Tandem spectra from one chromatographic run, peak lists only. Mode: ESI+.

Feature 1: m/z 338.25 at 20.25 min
171.1379 100.0
254.8882 46.9
236.8777 32.2
172.1412 12.0
295.9269 10.9
253.8796 8.3
240.9091 7.5
149.0233 5.7
226.8936 5.5
89.0603 4.4
222.8985 4.0
255.8895 3.8

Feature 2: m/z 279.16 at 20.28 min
179.0001 100.0
160.9895 48.4
149.0233 36.0
118.9429 19.3
136.9532 12.9
180.0026 6.5
177.0050 4.7
150.0267 3.3
197.0107 3.0

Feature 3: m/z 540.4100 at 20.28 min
227.2005 100.0
171.1379 16.8
228.2038 16.0
113.0601 13.7
199.1692 11.6
133.0860 8.0
301.0593 6.9
299.0614 5.6
300.0619 4.4
173.0592 3.5

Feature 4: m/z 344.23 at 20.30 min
98.9847 100.0
174.9922 37.4
89.0603 15.7
133.0861 11.0
176.9891 7.7
251.0000 5.0

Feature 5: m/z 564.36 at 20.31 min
133.0861 100.0
125.0001 35.5
173.0596 31.7
169.0261 26.8
425.8274 24.0
177.1121 23.3
175.0754 21.5
285.1121 18.1
481.8156 15.7
239.1273 13.8
197.1170 13.8
443.8381 13.7
167.0705 13.1
179.1063 11.2
169.1011 10.7
151.1118 9.6
241.0858 9.2
241.1433 8.9

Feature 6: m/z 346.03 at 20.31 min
98.9846 100.0
174.9922 29.4
89.0603 15.2
176.9891 11.5
133.0860 9.8
113.0601 3.2
251.0000 3.1

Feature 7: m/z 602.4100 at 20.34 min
171.1381 100.0
133.0861 25.5
173.0594 17.3
172.1414 11.8
175.0754 10.0
280.1308 8.3
182.1541 7.4
177.1124 6.0
167.0706 6.0
169.1012 5.3
179.1066 5.0
197.1175 4.6
239.1277 4.3
243.1012 4.0
241.1438 3.7
217.0857 3.6
195.0807 3.5
151.1120 3.5

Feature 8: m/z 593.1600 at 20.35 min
285.0094 100.0
355.0698 51.3
299.0615 44.8
133.0860 40.5
239.0949 37.4
173.0597 26.0
577.1340 25.2
286.0098 23.0
356.0701 17.7
303.0201 17.0
418.9949 16.5
167.0556 15.2
175.0756 13.8
268.9777 12.8
167.0704 11.8
344.9761 11.6
300.0622 11.4
287.0074 10.2

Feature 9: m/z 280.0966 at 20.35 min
179.0001 100.0
149.0234 72.1
118.9429 55.4
160.9895 45.9
136.9532 36.7
57.0708 12.4
90.9482 6.9
150.0267 6.7
180.0027 6.6
226.8936 5.1
72.9378 4.1
177.0049 3.8
230.8683 3.6
208.8830 3.5
161.9916 3.5
197.0108 3.4
89.9403 3.3

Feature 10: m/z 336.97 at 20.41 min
171.1380 100.0
254.8883 56.8
236.8778 36.2
149.0233 19.3
295.9272 14.7
253.8792 10.3
240.9091 10.2
172.1413 8.4
89.0603 7.5
226.8936 6.5
222.8986 6.3
308.8996 4.5
255.8895 4.2
235.0627 4.2
252.8939 4.0
296.9315 3.7
208.8829 3.6
277.1094 3.3

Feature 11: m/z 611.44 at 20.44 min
355.0698 100.0
285.0096 93.8
227.2005 88.5
299.0616 63.6
239.0949 58.6
356.0703 42.3
133.0861 35.2
173.0595 27.9
418.9951 26.0
357.0681 25.4
286.0097 24.4
280.1307 23.9
167.0557 23.9
300.0622 17.9
182.1541 17.7
175.0755 16.4
303.0201 15.2
344.9761 14.7

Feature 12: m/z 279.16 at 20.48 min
179.0001 100.0
160.9895 48.0
149.0233 36.5
118.9428 19.5
136.9532 13.4
180.0025 6.0
177.0050 5.1
226.8934 3.8
150.0267 3.5
90.9482 3.0

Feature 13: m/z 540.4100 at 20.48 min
227.2005 100.0
171.1380 21.7
228.2038 16.6
113.0601 12.6
199.1693 9.8
133.0860 7.2
301.0592 6.0
299.0616 4.8
300.0618 3.7

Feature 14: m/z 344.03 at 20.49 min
98.9847 100.0
174.9922 36.5
89.0603 20.6
133.0861 15.1
176.9891 7.4
251.0000 4.8

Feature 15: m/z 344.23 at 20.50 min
98.9846 100.0
174.9921 37.7
89.0602 15.2
133.0860 11.8
176.9890 7.6
250.9998 5.3

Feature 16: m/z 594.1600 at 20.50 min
285.0095 100.0
355.0698 48.7
299.0616 45.9
239.0950 35.5
133.0861 30.8
286.0097 27.8
173.0597 19.9
577.1343 19.2
167.0556 18.0
356.0703 17.8
418.9950 16.9
303.0201 16.1
287.0072 15.1
300.0622 13.4
268.9779 13.1
357.0690 11.8
167.0704 11.8
175.0755 11.3

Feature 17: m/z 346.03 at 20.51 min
98.9846 100.0
174.9922 29.1
176.9890 11.6
89.0603 10.7
133.0860 7.4
252.9969 3.1
251.0001 3.1

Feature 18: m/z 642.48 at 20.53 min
642.4788 100.0
624.4684 68.9
173.0598 45.6
133.0861 44.2
448.3631 35.4
227.2005 34.6
255.2316 28.9
175.0756 27.0
625.4718 26.5
492.3893 22.4
580.4423 18.6
404.3370 17.6
430.3530 16.6
536.4155 16.0
167.0703 14.1
360.3106 13.7
470.2966 13.6
169.1010 12.8

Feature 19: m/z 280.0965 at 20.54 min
179.0002 100.0
118.9429 57.5
160.9896 50.8
149.0234 40.5
136.9533 40.3
180.0026 7.0
90.9483 7.0
57.0707 6.3
150.0267 4.1
177.0051 3.5
72.9378 3.5
161.9920 3.2

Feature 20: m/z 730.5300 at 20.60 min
730.5309 100.0
712.5205 50.6
536.4163 35.1
580.4421 33.5
492.3893 30.4
624.4683 27.0
713.5238 23.2
173.0598 23.0
668.4944 20.5
448.3629 18.9
430.3526 15.7
474.3793 15.4
581.4454 12.8
625.4713 12.5
493.3931 11.5
537.4194 11.4
175.0756 11.1
558.3486 10.8

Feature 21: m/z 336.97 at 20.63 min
171.1380 100.0
254.8884 69.9
236.8779 47.5
149.0234 27.0
295.9272 17.4
253.8795 12.4
240.9091 12.1
89.0603 11.8
172.1413 9.3
226.8936 8.2
222.8987 6.7
252.8935 5.6
255.8898 5.5
235.0624 5.2
308.8997 5.1
208.8832 4.9
133.0861 4.8
234.8824 4.4

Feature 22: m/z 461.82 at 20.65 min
359.0281 100.0
360.0285 35.8
167.0555 31.1
361.0262 17.3
133.0860 13.9
225.0426 11.3
149.0449 10.6
125.0000 10.3
316.2838 7.7
360.3111 7.6
223.0636 7.3
341.0165 6.8
404.3379 5.5
113.0601 5.3
332.2793 5.2
342.9942 4.7
168.0556 4.3
448.3631 4.2

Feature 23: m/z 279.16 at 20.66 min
179.0000 100.0
160.9895 49.8
149.0233 36.3
118.9428 19.9
136.9532 12.9
180.0025 6.4
177.0050 5.3
150.0266 3.3
197.0107 3.1

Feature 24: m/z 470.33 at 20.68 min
171.1380 100.0
89.0603 18.3
172.1413 11.2
133.0860 7.1
113.0601 5.0

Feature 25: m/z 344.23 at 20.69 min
98.9846 100.0
174.9921 37.8
89.0603 14.8
133.0860 11.2
176.9890 8.0
250.9999 5.0

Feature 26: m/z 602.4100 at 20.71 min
171.1380 100.0
172.1413 11.8
133.0861 10.8
173.0594 4.9
175.0755 3.5

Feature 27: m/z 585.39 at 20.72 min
227.2004 100.0
171.1379 40.8
228.2038 17.5
199.1693 9.1
133.0860 9.0
173.0596 5.5
172.1412 5.1
175.0754 3.3

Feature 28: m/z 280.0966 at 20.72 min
179.0001 100.0
118.9429 56.2
160.9895 50.3
149.0233 45.3
136.9532 36.5
57.0707 8.1
90.9483 7.7
180.0025 7.5
150.0267 4.2
177.0049 4.1
72.9378 3.4
161.9920 3.2
197.0107 3.1

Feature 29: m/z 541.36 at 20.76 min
227.2004 100.0
171.1379 43.5
228.2038 18.2
199.1692 13.1
113.0600 11.3
133.0860 7.5
172.1411 5.0
173.0593 3.2

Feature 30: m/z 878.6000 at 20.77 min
878.6049 100.0
514.3225 9.8
470.2959 6.4
558.3486 6.3
239.1273 4.8
426.2685 3.4
197.1169 3.0
195.0802 2.8
219.1010 2.8
241.1420 2.8
217.0862 2.8
285.1109 2.6
515.3268 2.6
213.0914 2.3
197.0958 2.3
654.4780 2.2
610.4526 2.2
860.6013 2.1

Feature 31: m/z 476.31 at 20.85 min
133.0860 100.0
316.2841 23.8
177.1123 19.7
272.2584 18.2
360.3111 17.6
113.0601 17.5
474.3789 10.8
448.3636 10.2
105.0339 10.1
254.2485 9.5
134.0894 8.3
304.2478 7.3
239.0945 7.2
404.3371 7.2
225.0425 6.9
299.0623 6.7
167.0554 6.2
175.0755 5.5

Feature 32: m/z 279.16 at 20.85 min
179.0000 100.0
160.9894 48.4
149.0233 33.6
118.9428 19.0
136.9532 12.9
180.0024 5.9
177.0050 4.9
150.0267 3.6
197.0105 3.0

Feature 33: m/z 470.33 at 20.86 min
171.1380 100.0
89.0603 14.7
172.1413 11.8
133.0860 6.4
113.0601 3.3

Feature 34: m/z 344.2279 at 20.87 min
98.9846 100.0
89.0603 14.2
174.9922 13.7
133.0861 6.0

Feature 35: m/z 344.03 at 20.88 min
98.9847 100.0
174.9922 38.1
89.0603 17.4
133.0860 12.6
176.9890 8.1
251.0000 5.0

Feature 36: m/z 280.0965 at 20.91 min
179.0001 100.0
118.9428 57.4
160.9894 50.0
149.0233 43.0
136.9532 40.5
90.9482 7.2
180.0025 7.0
57.0707 6.5
150.0267 4.1
177.0049 3.9
72.9378 3.6
197.0107 3.1

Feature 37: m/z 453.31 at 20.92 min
171.1379 100.0
227.2004 53.3
316.2844 39.7
272.2581 27.2
360.3105 25.5
133.0860 16.6
199.1691 16.6
448.3624 16.4
254.2478 15.5
404.3366 13.4
172.1412 11.9
348.2742 11.1
430.3525 10.1
228.2039 8.9
304.2479 8.0
318.2630 8.0
317.2866 7.1
113.0601 7.1

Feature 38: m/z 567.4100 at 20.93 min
227.2004 100.0
133.0860 17.9
228.2038 16.4
173.0595 12.9
425.8268 8.1
199.1693 8.0
175.0755 8.0
565.3455 5.6
481.8159 4.7
443.8386 4.5
177.1125 4.3
167.0703 4.1
169.1013 3.5
241.1424 3.4
489.3392 3.3
197.1172 3.3
239.1275 3.2

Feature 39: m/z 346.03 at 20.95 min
98.9846 100.0
174.9921 29.9
176.9890 11.7
89.0602 10.8
133.0860 7.4
252.9968 3.2
250.9998 3.1

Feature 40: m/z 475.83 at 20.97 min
133.0859 100.0
177.1121 18.4
113.0599 14.6
225.0423 10.5
105.0339 9.2
299.0612 7.8
239.0945 7.7
167.0557 7.1
134.0893 7.1
131.0703 5.8
119.0855 5.8
316.2832 5.2
175.0750 4.9
173.0595 4.6
103.0758 4.1
125.0002 4.0
360.3098 3.7
121.0649 3.4

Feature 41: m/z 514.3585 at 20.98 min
171.1379 100.0
89.0603 13.1
172.1412 11.5
133.0860 4.8

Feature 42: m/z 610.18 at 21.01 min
227.2004 100.0
355.0696 81.9
285.0094 68.6
299.0614 45.3
239.0945 41.1
133.0860 30.0
356.0702 27.5
418.9949 18.0
173.0595 17.7
167.0556 17.0
286.0099 15.0
357.0682 12.0
300.0617 11.1
280.1306 10.5
344.9764 9.6
228.2040 9.6
221.0834 9.4
268.9782 9.3

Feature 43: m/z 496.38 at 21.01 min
171.1379 100.0
227.2004 31.2
172.1411 10.0
199.1691 5.7
228.2036 5.2
133.0860 5.1

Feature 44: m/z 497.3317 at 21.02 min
171.1378 100.0
227.2003 24.1
89.0603 15.3
172.1412 11.4
199.1691 5.0
57.0707 4.3
133.0861 4.0
59.0500 3.7
58.0659 3.6
228.2038 3.6
70.0659 3.3

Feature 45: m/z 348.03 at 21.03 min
98.9846 100.0
174.9921 20.4
176.9890 18.4
252.9967 3.8

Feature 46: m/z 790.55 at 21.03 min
790.5521 100.0
173.0596 18.4
470.2958 8.1
175.0754 7.5
227.2002 7.2
426.2699 7.0
167.0703 6.0
177.1125 4.8
169.1012 4.4
239.1273 4.4
217.0857 4.3
175.1332 4.2
197.1170 3.7
285.1114 3.6
179.1069 3.5
181.0858 3.4
197.0959 3.4
382.2435 3.2

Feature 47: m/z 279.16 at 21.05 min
179.0001 100.0
160.9895 50.0
149.0233 32.1
118.9428 20.0
136.9532 12.5
180.0024 6.4
177.0050 4.4
150.0267 3.1
197.0106 3.1

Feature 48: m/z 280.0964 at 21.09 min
179.0001 100.0
118.9429 59.6
160.9895 50.7
149.0233 47.1
136.9532 36.5
57.0707 7.3
90.9482 7.1
180.0026 6.7
150.0267 5.1
177.0049 3.9
72.9378 3.9
226.8934 3.4
230.8682 3.3
161.9918 3.1

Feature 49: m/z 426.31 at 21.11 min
171.1379 100.0
149.0234 25.5
172.1413 12.0
89.0603 7.9
98.9847 4.6
245.9251 4.3
133.0860 4.1
150.0267 3.8
100.0762 3.4
246.9218 3.2

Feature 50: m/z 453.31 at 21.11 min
171.1380 100.0
227.2005 20.3
172.1413 12.7
199.1692 6.1
133.0861 5.8
98.9847 3.8
228.2038 3.8

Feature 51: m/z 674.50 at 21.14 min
227.2004 100.0
174.9921 59.2
176.9890 29.0
252.9969 26.4
250.9999 23.1
228.2037 20.4
173.0596 12.8
175.0755 6.6
329.0053 6.4
199.1690 5.8
254.9938 4.9
167.0703 3.8
169.1012 3.2
177.1124 3.1

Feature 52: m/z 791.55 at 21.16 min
791.5546 100.0
173.0595 29.0
514.3220 15.4
470.2948 12.7
175.1327 10.7
175.0757 10.3
177.1127 9.2
167.0708 8.9
181.0866 8.6
558.3505 8.1
760.4187 8.1
227.2005 7.8
426.2688 6.6
179.1062 6.4
241.1427 6.2
169.1011 6.2
285.1112 5.3
239.1272 5.2

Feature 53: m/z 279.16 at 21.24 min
179.0000 100.0
149.0233 69.1
160.9894 44.0
118.9428 18.1
136.9532 12.6
150.0266 6.6
180.0025 6.3
177.0050 4.5
226.8933 3.6
230.8680 3.6
197.0107 3.4
90.9482 3.0

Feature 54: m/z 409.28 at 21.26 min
171.1379 100.0
149.0233 63.0
89.0603 15.6
172.1412 12.0
316.2845 8.5
227.2003 8.4
150.0267 7.5
360.3103 6.3
272.2582 6.0
167.0340 5.8
404.3367 5.0
133.0860 4.8
199.1693 4.1

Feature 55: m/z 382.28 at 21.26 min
171.1378 100.0
181.0858 15.7
172.1411 11.8
89.0602 6.2
323.0209 5.3
149.0233 4.3
133.0860 3.5
198.1124 3.3
135.0804 3.1
103.0758 3.0

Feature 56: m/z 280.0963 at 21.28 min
179.0001 100.0
118.9428 62.9
160.9894 61.1
149.0233 47.9
136.9532 41.0
57.0707 7.5
90.9482 7.3
180.0025 7.1
150.0266 4.8
161.9919 4.1
177.0050 4.0
72.9378 3.6
226.8933 3.5
230.8681 3.1

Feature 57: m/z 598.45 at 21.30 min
598.4525 100.0
580.4420 57.1
227.2005 53.9
255.2315 44.0
133.0860 34.4
360.3104 24.0
173.0597 23.9
404.3367 23.5
448.3628 21.1
581.4454 20.1
316.2842 16.4
492.3894 15.4
175.0754 11.7
536.4157 11.5
426.2693 10.7
228.2039 9.0
167.0704 8.4
256.2350 8.3

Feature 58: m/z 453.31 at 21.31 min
171.1379 100.0
227.2004 44.5
199.1693 13.8
172.1412 12.2
228.2039 8.4
133.0860 7.6
149.0233 6.4
113.0600 5.0
98.9846 4.4
127.1118 4.3
105.0339 3.1
121.0651 3.1

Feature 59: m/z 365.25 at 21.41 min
171.1379 100.0
89.0603 16.5
316.2841 13.7
264.8727 12.5
172.1413 12.2
282.8832 12.0
360.3105 10.9
272.2577 8.8
133.0858 3.9
304.2480 3.8
199.1691 3.7
254.2476 3.7
87.0447 3.6
282.9193 3.2
149.0232 3.0
348.2750 3.0

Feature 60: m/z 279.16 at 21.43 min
179.0000 100.0
160.9894 49.9
149.0233 34.2
118.9428 19.1
136.9532 13.7
180.0024 6.0
177.0051 4.9
90.9482 3.3
150.0266 3.1

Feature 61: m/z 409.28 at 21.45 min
149.0233 100.0
171.1379 48.1
227.2004 14.7
150.0267 10.8
167.0339 9.6
89.0603 9.5
199.1693 8.5
172.1412 6.2
133.0860 5.0
98.9846 4.5
121.0650 3.8

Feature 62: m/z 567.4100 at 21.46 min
227.2005 100.0
228.2038 16.4
133.0860 14.8
173.0596 8.5
425.8270 8.3
199.1692 7.7
174.9923 5.1
443.8380 4.7
175.0755 4.3
481.8164 4.3
177.1125 3.9
426.8281 3.1
197.1173 3.1

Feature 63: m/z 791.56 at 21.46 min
791.5548 100.0
602.3743 40.4
173.0597 36.6
603.3796 17.8
175.1328 16.3
762.4298 16.1
760.4116 15.3
175.0755 14.6
181.0859 14.4
227.2002 12.7
167.0702 9.4
606.3688 9.0
177.1120 8.9
195.0802 7.7
478.3730 7.5
169.1010 6.9
730.4006 6.0
217.0857 5.7

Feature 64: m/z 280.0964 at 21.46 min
179.0000 100.0
118.9428 57.4
160.9894 51.5
149.0233 40.6
136.9532 39.4
180.0025 7.2
90.9482 6.8
57.0707 6.5
150.0266 4.3
177.0050 4.0
72.9378 3.5
226.8934 3.3
161.9919 3.1

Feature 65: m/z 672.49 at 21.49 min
227.2005 100.0
228.2038 16.5
174.9923 14.1
173.0597 7.4
251.0001 5.7
176.9891 4.1
252.9970 4.0
175.0755 3.4
199.1693 3.4

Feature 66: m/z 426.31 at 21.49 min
171.1380 100.0
149.0234 36.8
172.1413 11.7
89.0603 7.7
133.0860 5.1
150.0267 4.8
98.9847 4.4
167.0340 4.0

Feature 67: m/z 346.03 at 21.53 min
98.9846 100.0
174.9921 29.4
176.9890 11.7
250.9998 3.3
252.9968 3.1

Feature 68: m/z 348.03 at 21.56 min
98.9846 100.0
174.9922 19.5
176.9891 17.0
252.9969 3.5

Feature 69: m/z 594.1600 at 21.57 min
285.0094 100.0
355.0696 50.3
299.0615 46.3
239.0945 37.1
286.0095 27.6
577.1340 23.8
356.0701 20.6
133.0860 20.3
167.0556 17.6
418.9950 17.0
303.0200 16.8
287.0070 16.6
173.0596 15.7
268.9778 15.1
300.0622 13.9
357.0683 11.1
578.1369 10.5
344.9759 10.0

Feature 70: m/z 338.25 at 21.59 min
171.1379 100.0
254.8882 27.9
236.8777 19.2
172.1412 12.5
295.9269 6.2
253.8796 4.9
149.0233 4.7
240.9090 4.6
226.8935 3.7
89.0603 3.3

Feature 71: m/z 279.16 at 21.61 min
179.0000 100.0
149.0233 61.1
160.9894 42.3
118.9428 17.9
136.9532 13.2
180.0025 6.1
150.0266 6.1
177.0049 4.9
197.0107 3.6
230.8681 3.4
90.9482 3.4
226.8936 3.2

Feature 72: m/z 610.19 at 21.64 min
227.2004 100.0
355.0696 67.9
285.0094 52.9
299.0614 38.2
239.0946 34.3
356.0701 22.6
133.0860 20.8
418.9949 16.9
167.0555 13.8
286.0096 12.1
173.0594 10.4
300.0619 10.2
357.0680 10.0
228.2038 9.7
303.0199 9.4
344.9761 9.2
221.0840 8.1
240.0952 7.6

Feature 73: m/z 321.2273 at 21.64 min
171.1379 100.0
226.8934 57.6
253.8804 41.6
208.8828 30.5
172.1413 11.8
57.0707 11.0
149.0232 9.0
236.8782 8.4
218.8680 7.7
224.8983 7.2
281.8754 6.7
221.0469 4.5
109.1016 4.4
251.8854 4.4
90.9482 4.2
254.8882 4.2
95.0860 3.8
89.0603 3.8

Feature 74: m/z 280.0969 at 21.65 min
179.0000 100.0
118.9428 57.9
149.0232 52.8
160.9893 50.2
136.9531 36.4
57.0707 8.5
180.0024 7.6
90.9482 6.8
150.0266 5.2
226.8933 5.0
208.8829 4.1
72.9377 3.6
230.8679 3.6
197.0105 3.4
177.0048 3.3
161.9920 3.0
89.9404 3.0

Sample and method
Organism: Theonella swinhoei
Instrument: Q Exactive
This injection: strain: yellow chemotype; material: whole sponge
Project: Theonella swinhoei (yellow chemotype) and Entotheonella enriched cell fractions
